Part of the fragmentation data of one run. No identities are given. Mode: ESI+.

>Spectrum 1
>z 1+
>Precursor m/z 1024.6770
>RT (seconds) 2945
283.350,42
309.366,75
497.007,29
520.616,399
538.602,123
588.713,28
617.998,29
653.735,26
682.806,55
781.610,26
817.646,33
838.619,31
844.815,102
861.901,26
862.816,142
866.816,29
881.817,40
882.907,45
930.856,30
962.622,37
965.051,75
966.910,32
984.381,28
989.940,33
992.827,78
994.886,28
1006.800,999
1007.864,75

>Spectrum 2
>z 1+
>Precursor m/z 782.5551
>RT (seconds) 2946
184.074,999
185.075,239
186.086,80
208.099,23
262.104,30
304.241,28
479.566,51
597.693,37
599.718,54
641.625,212
647.573,25
684.682,23
695.688,81
722.774,36
723.714,266
724.575,27
764.834,117

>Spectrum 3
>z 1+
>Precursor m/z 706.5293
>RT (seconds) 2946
125.000,47
184.073,999
185.076,235
186.077,105

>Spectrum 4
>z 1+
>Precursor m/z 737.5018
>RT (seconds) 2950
121.930,20
146.982,91
150.984,21
184.073,999
185.077,132
255.231,24
261.157,20
534.948,22
554.490,640
596.475,70
639.063,24
663.045,23
678.482,235

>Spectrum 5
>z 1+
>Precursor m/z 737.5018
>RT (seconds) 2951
184.073,124
483.528,21
551.789,25
552.642,110
554.582,44
595.649,38
596.595,377
607.552,21
661.459,30
677.692,175
678.630,999
679.667,117
701.749,26
718.943,47
719.791,179
720.730,52

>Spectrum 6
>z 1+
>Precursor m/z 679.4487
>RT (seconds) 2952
184.073,999
185.077,141
439.203,27
493.249,20
495.265,33
511.260,125
549.311,33
567.323,122
623.385,54

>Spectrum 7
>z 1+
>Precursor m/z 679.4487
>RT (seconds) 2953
184.060,135
567.394,138
607.515,41
623.462,999
624.164,52
661.495,94
662.638,22

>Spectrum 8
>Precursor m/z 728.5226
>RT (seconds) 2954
184.050,999
184.782,40
544.615,75
545.566,21
667.609,68
668.582,555
669.582,200
670.574,25
709.832,22
710.769,43
711.694,35

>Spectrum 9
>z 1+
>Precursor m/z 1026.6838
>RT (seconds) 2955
225.136,46
227.199,197
228.169,33
255.146,117
283.306,39
482.457,37
506.215,33
520.651,61
521.606,88
522.656,106
539.547,35
627.512,40
714.621,44
715.581,38
753.451,81
786.559,68
826.773,46
846.757,72
850.604,39
863.912,63
876.725,66
890.765,35
898.550,35
903.907,54
968.756,37
992.303,45
1008.768,999
1009.769,158

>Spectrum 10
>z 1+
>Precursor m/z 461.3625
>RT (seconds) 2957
83.091,22
99.113,218
113.116,51
141.045,458
149.017,68
155.088,519
289.130,999
301.123,20
303.242,805
307.237,261
321.216,231
442.409,22
443.473,158
444.455,34

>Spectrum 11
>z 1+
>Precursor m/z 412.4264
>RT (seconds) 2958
300.315,120
301.200,79
352.401,41
356.363,21
366.335,45
367.446,104
370.398,36
376.362,23
377.423,38
383.467,52
384.475,53
393.694,65
394.444,999
395.337,121

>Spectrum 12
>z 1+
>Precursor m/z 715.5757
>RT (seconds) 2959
184.094,999
531.568,56
532.601,40
614.659,26
655.562,489
656.544,327
657.575,20
697.682,188

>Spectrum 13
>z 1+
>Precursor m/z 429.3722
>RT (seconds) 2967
165.030,23
173.044,36
201.098,302
219.166,36
243.158,28
318.933,64
341.025,999
341.819,22
358.952,46
411.389,46

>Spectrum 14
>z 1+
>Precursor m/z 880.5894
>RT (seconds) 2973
184.033,999
256.272,31
283.268,130
287.031,150
309.258,31
552.214,41
570.456,35
577.778,34
583.687,35
603.684,86
610.611,65
624.630,44
625.700,126
694.506,61
793.773,72
804.724,53
807.563,33
809.707,45
818.815,37
820.736,85
822.787,73
840.101,37
844.796,37
857.096,42
861.822,41
862.795,370
863.865,112
872.105,97

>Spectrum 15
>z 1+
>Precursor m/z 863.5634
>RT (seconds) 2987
287.169,120
478.514,40
539.967,72
577.717,361
581.329,208
584.956,45
603.716,261
626.594,56
651.754,73
652.650,41
677.751,115
678.725,999
690.242,61
727.817,62
731.613,136
732.691,246
778.716,344
787.715,40
789.637,41
803.708,129
804.565,68
805.790,149
827.870,65
828.788,43
831.656,430
844.824,69
845.861,554
846.810,102

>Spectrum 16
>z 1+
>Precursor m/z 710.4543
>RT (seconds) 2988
115.055,31
120.966,225
123.117,64
164.008,448
166.029,37
184.073,999
185.077,124
186.078,57
262.251,57
264.268,74
269.248,100
309.278,57
311.293,241
312.299,74
323.254,52
349.766,32
413.202,39
542.231,59
547.472,284
569.451,383
577.403,33
598.304,52
629.612,36
647.431,82
654.360,77
667.428,63
694.640,40

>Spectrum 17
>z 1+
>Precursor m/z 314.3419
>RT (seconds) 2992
296.363,999
297.330,59

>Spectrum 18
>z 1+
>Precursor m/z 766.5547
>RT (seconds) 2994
184.063,161
375.348,69
503.565,21
514.608,20
579.729,37
580.725,23
581.736,66
625.633,561
647.543,110
679.535,999
680.391,24
705.718,32
706.625,34
707.610,46
708.745,58
720.622,93
731.711,21
747.855,34
748.798,150
749.637,216

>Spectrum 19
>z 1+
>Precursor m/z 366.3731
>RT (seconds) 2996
97.113,34
111.094,38
170.211,75
184.140,180
198.189,254
212.256,434
226.227,566
226.950,32
240.257,762
254.285,811
254.993,25
268.289,873
282.306,999
283.084,22
296.360,824
310.360,693
311.149,21
348.356,160
349.361,52

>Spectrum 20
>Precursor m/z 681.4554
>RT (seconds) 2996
146.981,35
184.073,26
262.252,54
264.268,43
281.247,24
475.259,102
493.250,33
494.252,180
495.256,265
496.268,65
497.271,94
509.270,25
549.313,68
550.315,416
551.318,999
552.329,27
553.335,44
569.294,27
605.374,24
606.378,186
607.380,930
625.362,66
663.443,281

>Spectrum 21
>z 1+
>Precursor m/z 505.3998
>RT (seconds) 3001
123.152,25
209.248,31
223.102,24
253.216,23
281.180,34
283.265,37
363.395,21
393.662,35
417.373,64
431.662,25
433.482,44
445.524,41
447.440,102
448.717,25
449.534,88
463.809,25
469.555,109
475.540,89
477.718,24
487.541,999
497.053,61

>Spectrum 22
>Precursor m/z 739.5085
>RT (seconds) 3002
95.085,31
109.101,25
118.122,28
119.086,32
121.101,21
123.116,25
184.073,999
185.077,122
203.178,23
311.258,139
312.261,108
597.490,41
598.490,886
606.371,34
608.672,56
641.439,89
662.440,38
663.447,32

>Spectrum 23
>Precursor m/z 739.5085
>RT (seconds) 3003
184.068,49
365.293,24
597.579,85
598.600,999
599.472,27
641.627,44
679.907,41
680.598,129
681.542,92
720.858,30
721.843,86
722.452,495

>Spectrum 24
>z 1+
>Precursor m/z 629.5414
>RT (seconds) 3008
203.181,32
204.211,21
269.226,40
270.232,56
271.241,31
341.369,520
342.334,999
343.312,568
344.265,30
611.694,35

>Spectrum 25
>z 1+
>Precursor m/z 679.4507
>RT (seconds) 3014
184.073,101
493.250,185
495.265,103
549.312,862
551.328,85
567.323,31
605.375,999
607.391,28
623.384,36
661.437,415
679.447,20

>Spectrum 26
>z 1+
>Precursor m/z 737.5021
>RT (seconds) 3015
101.875,36
141.051,31
184.073,999
185.076,142
207.222,36
260.148,37
260.862,37
347.951,35
539.515,28
549.299,47
605.379,89
639.439,201
661.435,55
704.342,37

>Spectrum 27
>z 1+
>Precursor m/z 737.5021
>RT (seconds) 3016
184.041,265
185.068,90
379.433,51
481.300,97
499.496,54
515.596,48
551.677,43
552.695,504
595.621,49
596.729,169
607.512,51
621.548,66
633.713,45
639.634,462
661.614,122
663.720,88
677.690,86
678.673,164
679.580,999
680.811,58
681.661,153
700.841,42
701.781,123
702.778,53
705.512,85
718.913,214
719.751,792
720.807,189

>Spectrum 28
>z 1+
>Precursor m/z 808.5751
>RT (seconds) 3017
184.039,999
185.035,230
186.015,81
537.411,44
606.553,24
621.529,77
623.624,39
634.641,21
648.571,37
649.626,140
650.552,149
666.593,52
678.544,67
694.634,43
762.743,40
790.731,37

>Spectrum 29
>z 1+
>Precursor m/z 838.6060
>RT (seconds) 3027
184.058,28
651.763,63
652.701,128
653.700,999
654.612,23
697.682,119
780.781,37
820.830,64

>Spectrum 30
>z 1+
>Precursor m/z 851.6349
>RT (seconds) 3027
123.117,135
166.159,25
202.107,126
284.185,185
311.294,51
324.217,36
368.352,999
394.368,61
402.212,102
450.431,33
611.499,20
651.530,336
733.608,31
851.634,417

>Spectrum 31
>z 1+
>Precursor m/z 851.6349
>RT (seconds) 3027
202.139,22
284.177,148
311.309,63
368.391,619
394.418,34
402.244,135
450.465,32
567.456,84
611.588,52
651.639,999
677.708,26
733.727,190
751.721,177
833.803,24

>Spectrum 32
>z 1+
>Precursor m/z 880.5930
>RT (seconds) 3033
184.026,999
283.272,71
311.341,42
494.386,37
583.717,90
601.825,62
603.759,34
613.635,37
614.698,104
625.594,539
695.695,63
737.743,36
741.774,60
750.531,63
763.864,54
768.766,188
800.261,44
820.738,54
821.762,120
822.817,168
827.589,42
835.979,38
845.677,47
848.799,129
862.220,55
862.828,206
863.746,95
871.709,35

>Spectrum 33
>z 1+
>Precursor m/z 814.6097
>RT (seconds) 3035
184.121,155
185.202,28
271.064,23
283.330,208
309.368,22
341.342,36
523.673,23
575.591,26
627.702,232
628.731,217
629.655,999
630.372,57
673.612,331
694.065,28
703.685,38
716.674,36
754.696,23
755.704,129
756.732,123
778.932,35
782.700,29
796.833,92
797.736,61

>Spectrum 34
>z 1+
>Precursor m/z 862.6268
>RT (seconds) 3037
502.613,25
520.600,383
538.574,116
677.625,70
682.827,21
700.726,21
730.733,32
731.660,192
745.759,27
844.742,999
845.611,43

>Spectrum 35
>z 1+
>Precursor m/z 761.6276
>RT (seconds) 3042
184.060,999
185.154,138
281.196,97
282.130,59
283.265,89
284.142,49
310.380,33
429.160,80
430.153,88
431.113,91
432.281,34
505.225,97
506.192,140
523.816,36
575.546,103
576.644,401
577.481,34
611.153,37
633.080,77
661.664,54
663.769,37
701.841,37
702.672,45
703.795,147
718.657,48
726.230,33
743.677,81
744.756,66

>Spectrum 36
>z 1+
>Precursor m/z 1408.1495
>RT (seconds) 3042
686.756,28
703.707,745
704.673,999
705.658,387
717.699,28
718.676,39
886.771,420
887.762,772
888.724,415

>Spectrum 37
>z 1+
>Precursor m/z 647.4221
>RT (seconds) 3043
479.235,64
535.297,542
591.360,999
647.422,885

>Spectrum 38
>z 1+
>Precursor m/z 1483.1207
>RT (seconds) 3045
685.792,27
703.693,476
717.724,24
780.699,860
794.720,69
962.454,20
963.772,999
964.606,33

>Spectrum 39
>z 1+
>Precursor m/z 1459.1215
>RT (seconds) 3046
703.716,481
717.790,33
756.660,763
757.358,27
770.668,70
939.734,999

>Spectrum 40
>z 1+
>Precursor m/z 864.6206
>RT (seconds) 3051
294.262,24
341.404,21
503.652,34
520.679,68
521.610,203
522.635,124
523.318,27
538.601,37
539.864,47
540.804,99
541.623,22
604.608,26
630.845,29
679.703,521
702.698,20
703.881,23
719.910,49
725.977,30
733.917,58
747.940,23
752.854,42
766.770,24
783.736,22
802.826,35
806.803,265
830.107,28
846.792,999
847.853,147

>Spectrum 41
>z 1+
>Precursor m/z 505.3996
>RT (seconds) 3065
248.313,22
249.283,34
281.236,34
283.192,28
298.359,23
339.095,24
393.485,24
417.294,35
445.459,61
447.505,71
449.403,119
463.484,36
475.525,999
476.395,23
477.718,28
487.507,811
488.414,52
497.095,46

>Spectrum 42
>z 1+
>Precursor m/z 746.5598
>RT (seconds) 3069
184.045,999
185.020,290
186.052,78
687.621,30
728.759,38

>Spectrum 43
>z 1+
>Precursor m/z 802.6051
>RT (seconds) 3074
95.060,25
95.086,33
125.000,54
146.981,333
184.073,999
185.077,21
193.037,180
313.274,37
619.468,137

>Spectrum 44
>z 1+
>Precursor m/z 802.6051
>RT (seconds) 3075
184.019,62
603.747,23
610.671,41
617.737,33
619.571,156
743.597,999
744.548,37
784.718,97

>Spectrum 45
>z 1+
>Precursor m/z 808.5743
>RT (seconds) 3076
184.010,999
184.995,287
185.992,80
227.163,83
255.203,71
283.242,184

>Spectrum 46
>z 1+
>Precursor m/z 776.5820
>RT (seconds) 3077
184.103,999
512.429,22
577.675,28
591.643,254
635.628,139
718.660,20
758.724,49

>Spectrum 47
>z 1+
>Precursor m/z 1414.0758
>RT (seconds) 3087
706.706,789
707.684,999
708.659,289
720.696,122
721.694,145
722.723,43
889.782,44
890.753,61
891.724,26
1354.225,33
1355.215,28

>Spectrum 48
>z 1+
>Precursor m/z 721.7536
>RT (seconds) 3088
125.000,21
184.073,999
185.077,250
186.078,173
187.081,26
198.088,45

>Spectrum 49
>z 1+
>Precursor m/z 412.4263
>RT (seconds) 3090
282.304,73
286.241,24
296.321,44
300.294,620
301.221,196
311.361,24
324.333,31
328.320,82
338.247,35
339.236,40
351.397,79
352.437,66
353.351,33
354.396,41
356.438,31
357.305,43
366.437,204
367.308,35
368.416,66
370.370,165
376.448,74
378.462,70
380.444,22
382.408,46
384.424,181
394.365,999
395.383,643
396.322,26

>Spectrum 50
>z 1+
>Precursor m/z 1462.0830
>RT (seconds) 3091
706.654,835
707.655,20
720.666,135
756.670,999
757.706,28
770.713,129
889.733,52
939.787,51
1403.311,62

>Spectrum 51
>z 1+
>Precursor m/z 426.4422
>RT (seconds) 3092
300.327,28
324.363,24
366.373,32
396.419,118
398.429,29
408.419,999

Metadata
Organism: Homo sapiens
Acquired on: LTQ Orbitrap Velos
This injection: method: lipidomics LC-MS/MS, HSST3 column, positive mode; time: 36 h; material: primary lung fibroblasts; treatment: icMERS-CoV infection
Data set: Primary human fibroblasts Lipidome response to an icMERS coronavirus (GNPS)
